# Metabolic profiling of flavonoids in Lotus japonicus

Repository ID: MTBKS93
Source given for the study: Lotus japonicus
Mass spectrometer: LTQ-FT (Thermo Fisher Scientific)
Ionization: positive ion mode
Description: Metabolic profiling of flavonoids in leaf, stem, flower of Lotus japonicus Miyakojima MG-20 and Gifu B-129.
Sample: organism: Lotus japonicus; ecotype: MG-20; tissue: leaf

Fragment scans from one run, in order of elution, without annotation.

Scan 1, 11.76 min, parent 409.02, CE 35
m/z 215.11 / 177; 216.05 / 135; 275.02 / 30; 318.89 / 145; 347.09 / 88; 362.94 / 67; 372.93 / 56; 388.95 / 32; 390.40 / 81; 391.02 / 999; 391.93 / 143.

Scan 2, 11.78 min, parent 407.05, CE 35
m/z 215.02 / 999; 388.87 / 70.

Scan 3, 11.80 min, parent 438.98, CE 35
m/z 333.07 / 74; 376.95 / 57; 393.94 / 711; 394.92 / 102; 402.95 / 89; 420.05 / 103; 420.92 / 999; 421.93 / 137.

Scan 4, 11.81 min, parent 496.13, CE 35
m/z 193.07 / 242; 303.10 / 91; 322.13 / 999; 323.20 / 128; 367.12 / 815; 368.06 / 119; 407.22 / 42.

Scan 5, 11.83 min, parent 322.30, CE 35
m/z 130.06 / 48; 158.06 / 54; 176.07 / 107; 193.02 / 999; 194.02 / 95; 230.99 / 58; 233.19 / 74; 248.99 / 63; 277.11 / 36; 281.05 / 60; 303.03 / 102; 304.13 / 145; 304.96 / 93.

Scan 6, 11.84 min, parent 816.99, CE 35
m/z 242.11 / 67; 244.29 / 35; 344.02 / 92; 345.16 / 33; 346.05 / 164; 348.11 / 68; 437.95 / 409; 439.06 / 125; 439.98 / 999; 441.05 / 135; 442.02 / 414; 442.96 / 44; 444.01 / 38; 455.63 / 30; 457.52 / 94; 531.93 / 50; 533.90 / 196; 619.12 / 54.

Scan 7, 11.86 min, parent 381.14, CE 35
m/z 219.08 / 180; 311.91 / 999; 312.96 / 124; 313.92 / 117.

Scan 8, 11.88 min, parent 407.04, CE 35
m/z 215.02 / 999; 371.07 / 35; 388.28 / 84; 388.96 / 247.

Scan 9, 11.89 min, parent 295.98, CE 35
m/z 233.95 / 67; 249.11 / 999; 250.07 / 280; 251.11 / 35; 277.81 / 35.

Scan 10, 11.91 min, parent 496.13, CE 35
m/z 193.09 / 211; 303.22 / 48; 322.07 / 999; 323.08 / 91; 367.05 / 786; 368.07 / 93.

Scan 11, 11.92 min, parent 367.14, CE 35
m/z 313.10 / 157; 331.10 / 190; 332.25 / 40; 349.05 / 999; 350.10 / 140.

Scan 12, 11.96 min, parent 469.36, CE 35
m/z 235.21 / 424; 236.33 / 75; 237.14 / 70; 333.41 / 60; 336.99 / 143; 363.11 / 55; 365.07 / 125; 366.99 / 108; 371.13 / 125; 372.43 / 77; 373.40 / 75; 378.93 / 98; 380.67 / 99; 406.09 / 54; 407.07 / 58; 409.07 / 80; 413.19 / 55; 422.86 / 91; 423.89 / 83; 424.96 / 279; 426.11 / 73; 427.84 / 154; 428.83 / 145; 430.48 / 53; 431.97 / 50; 432.96 / 169; 433.96 / 264; 435.00 / 189; 440.04 / 52; 446.14 / 53; 449.02 / 192; 449.90 / 164; 450.90 / 999; 451.95 / 556; 452.94 / 834; 453.87 / 50.

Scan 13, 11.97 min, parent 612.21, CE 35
m/z 195.11 / 143; 196.11 / 79; 237.24 / 50; 365.24 / 62; 366.23 / 133; 368.24 / 109; 369.21 / 81; 397.25 / 486; 398.27 / 999; 399.36 / 149; 435.37 / 34; 436.19 / 72; 437.16 / 135; 448.21 / 436; 449.22 / 995; 450.14 / 182; 451.31 / 34; 578.33 / 320; 579.35 / 86; 592.25 / 57; 593.21 / 59.

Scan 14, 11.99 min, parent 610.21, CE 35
m/z 195.06 / 139; 236.30 / 80; 365.30 / 109; 366.31 / 48; 368.15 / 155; 397.27 / 999; 398.25 / 252; 434.25 / 41; 436.24 / 146; 448.16 / 909; 449.26 / 200; 450.33 / 42; 577.22 / 228; 578.27 / 77; 592.31 / 50.

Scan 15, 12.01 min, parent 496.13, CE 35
m/z 193.07 / 216; 322.09 / 999; 323.05 / 105; 367.03 / 841; 368.00 / 101.

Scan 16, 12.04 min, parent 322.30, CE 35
m/z 158.02 / 56; 174.98 / 34; 176.02 / 121; 193.09 / 999; 194.12 / 75; 232.98 / 55; 304.09 / 86; 305.06 / 44.

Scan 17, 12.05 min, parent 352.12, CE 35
m/z 193.11 / 134; 205.10 / 114; 222.96 / 111; 322.06 / 999; 323.14 / 87; 334.05 / 36.

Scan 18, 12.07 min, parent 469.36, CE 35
m/z 235.20 / 821; 278.21 / 113; 297.18 / 134; 322.66 / 101; 323.28 / 102; 334.94 / 103; 336.97 / 208; 340.94 / 129; 348.00 / 92; 356.45 / 105; 363.07 / 139; 364.95 / 307; 367.54 / 147; 372.92 / 200; 373.92 / 127; 378.54 / 116; 390.29 / 233; 406.44 / 164; 408.96 / 98; 421.88 / 260; 422.84 / 224; 424.04 / 188; 425.04 / 472; 427.42 / 175; 428.10 / 112; 429.02 / 156; 432.98 / 153; 434.06 / 388; 435.06 / 146; 447.21 / 145; 448.78 / 267; 449.83 / 276; 450.83 / 999; 452.05 / 362; 452.90 / 828; 461.65 / 143.

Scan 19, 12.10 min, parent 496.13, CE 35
m/z 193.08 / 238; 303.15 / 32; 322.11 / 999; 323.11 / 92; 367.11 / 815; 368.10 / 100.

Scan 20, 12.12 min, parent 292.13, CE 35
m/z 118.07 / 490; 119.13 / 40; 130.04 / 227; 147.04 / 999; 148.09 / 64; 179.06 / 58; 237.18 / 36; 243.99 / 122; 245.06 / 81; 247.01 / 50; 250.05 / 60; 251.06 / 134; 261.02 / 88; 273.11 / 41; 274.07 / 43; 275.12 / 314; 276.46 / 89.

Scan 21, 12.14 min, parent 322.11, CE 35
m/z 158.01 / 71; 176.06 / 115; 193.06 / 999; 194.07 / 66; 233.11 / 50; 304.12 / 72.

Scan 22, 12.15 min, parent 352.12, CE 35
m/z 193.08 / 158; 205.09 / 104; 223.04 / 125; 322.12 / 999; 323.16 / 109; 334.15 / 51.

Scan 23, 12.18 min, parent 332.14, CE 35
m/z 152.18 / 76; 170.07 / 563; 171.13 / 44; 287.09 / 58; 314.18 / 999; 315.28 / 146.

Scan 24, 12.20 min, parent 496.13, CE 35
m/z 193.07 / 239; 322.07 / 999; 323.11 / 100; 367.04 / 773; 368.08 / 109.

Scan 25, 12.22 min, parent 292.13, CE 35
m/z 118.04 / 483; 119.20 / 33; 130.11 / 235; 147.05 / 999; 148.03 / 66; 244.04 / 128; 245.06 / 46; 247.14 / 53; 249.98 / 30; 250.96 / 62; 261.19 / 78; 272.97 / 35; 274.04 / 40; 275.13 / 276; 276.31 / 50.

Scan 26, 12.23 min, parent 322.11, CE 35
m/z 158.02 / 64; 176.07 / 109; 193.02 / 999; 193.98 / 86; 233.08 / 35; 304.10 / 60.

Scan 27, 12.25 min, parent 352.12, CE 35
m/z 193.02 / 156; 205.03 / 124; 222.97 / 128; 322.08 / 999; 323.14 / 109; 334.11 / 47.

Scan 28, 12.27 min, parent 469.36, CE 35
m/z 219.23 / 100; 235.14 / 999; 236.17 / 116; 267.02 / 62; 303.00 / 63; 313.06 / 61; 334.30 / 95; 338.40 / 80; 343.07 / 63; 365.13 / 99; 366.21 / 172; 367.03 / 79; 371.29 / 179; 372.83 / 140; 374.14 / 165; 382.39 / 131; 383.87 / 87; 384.70 / 76; 396.58 / 94; 411.78 / 85; 421.40 / 73; 422.93 / 195; 424.00 / 192; 424.93 / 485; 426.11 / 167; 428.74 / 269; 432.89 / 92; 435.88 / 91; 449.13 / 116; 450.11 / 127; 451.07 / 511; 452.05 / 442; 452.99 / 362; 460.57 / 167; 461.27 / 129; 462.22 / 78.

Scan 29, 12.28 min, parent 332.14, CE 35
m/z 152.15 / 79; 170.12 / 119; 314.15 / 999; 315.15 / 141.

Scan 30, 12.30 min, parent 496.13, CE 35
m/z 193.05 / 230; 322.09 / 999; 323.07 / 97; 367.06 / 812; 368.13 / 82.

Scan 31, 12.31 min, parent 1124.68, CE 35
m/z 994.62 / 94; 995.57 / 50; 1037.68 / 35; 1065.62 / 999; 1066.68 / 623; 1067.65 / 206; 1068.74 / 52; 1095.66 / 39; 1105.65 / 240; 1106.64 / 159; 1107.66 / 62.

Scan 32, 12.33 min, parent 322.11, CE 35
m/z 158.00 / 61; 176.06 / 113; 193.02 / 999; 193.99 / 85; 233.11 / 51; 304.08 / 55.

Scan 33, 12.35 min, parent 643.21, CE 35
m/z 193.12 / 73; 322.07 / 999.

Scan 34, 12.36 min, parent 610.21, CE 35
m/z 195.14 / 145; 236.18 / 74; 365.27 / 127; 366.31 / 40; 368.18 / 125; 397.25 / 999; 398.23 / 249; 399.17 / 34; 434.29 / 40; 436.27 / 126; 437.16 / 36; 448.19 / 932; 449.18 / 236; 450.39 / 45; 577.27 / 224; 578.39 / 95; 591.11 / 36; 592.24 / 46.

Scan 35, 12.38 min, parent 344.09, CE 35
m/z 198.18 / 72; 215.07 / 999; 216.05 / 70; 237.09 / 58; 276.15 / 36; 292.21 / 52; 293.20 / 47; 299.18 / 51; 302.94 / 41; 310.26 / 33; 325.37 / 44; 326.13 / 715; 327.06 / 571; 328.10 / 64.

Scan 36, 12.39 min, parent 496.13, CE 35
m/z 193.10 / 229; 322.12 / 999; 323.13 / 113; 367.07 / 784; 368.22 / 97; 407.08 / 30; 478.08 / 31.

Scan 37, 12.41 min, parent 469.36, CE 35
m/z 235.18 / 999; 239.08 / 91; 283.10 / 92; 285.23 / 82; 322.27 / 181; 323.14 / 135; 335.34 / 84; 336.02 / 84; 354.06 / 86; 365.14 / 200; 366.24 / 175; 367.34 / 88; 368.44 / 90; 370.83 / 145; 372.33 / 106; 373.10 / 353; 374.37 / 240; 377.20 / 74; 380.51 / 105; 381.86 / 105; 382.98 / 87; 384.09 / 160; 388.11 / 119; 397.04 / 77; 405.08 / 110; 405.91 / 150; 422.89 / 190; 424.05 / 529; 425.12 / 404; 427.78 / 270; 428.93 / 236; 448.90 / 77; 450.90 / 539; 452.07 / 747; 453.18 / 543; 459.63 / 185.

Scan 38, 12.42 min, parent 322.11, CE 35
m/z 158.02 / 57; 175.24 / 30; 176.06 / 95; 193.06 / 999; 194.04 / 62; 233.13 / 43; 304.12 / 64.

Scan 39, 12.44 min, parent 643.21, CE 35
m/z 193.06 / 65; 322.09 / 999.

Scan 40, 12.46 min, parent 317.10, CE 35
m/z 170.06 / 999; 271.12 / 32.
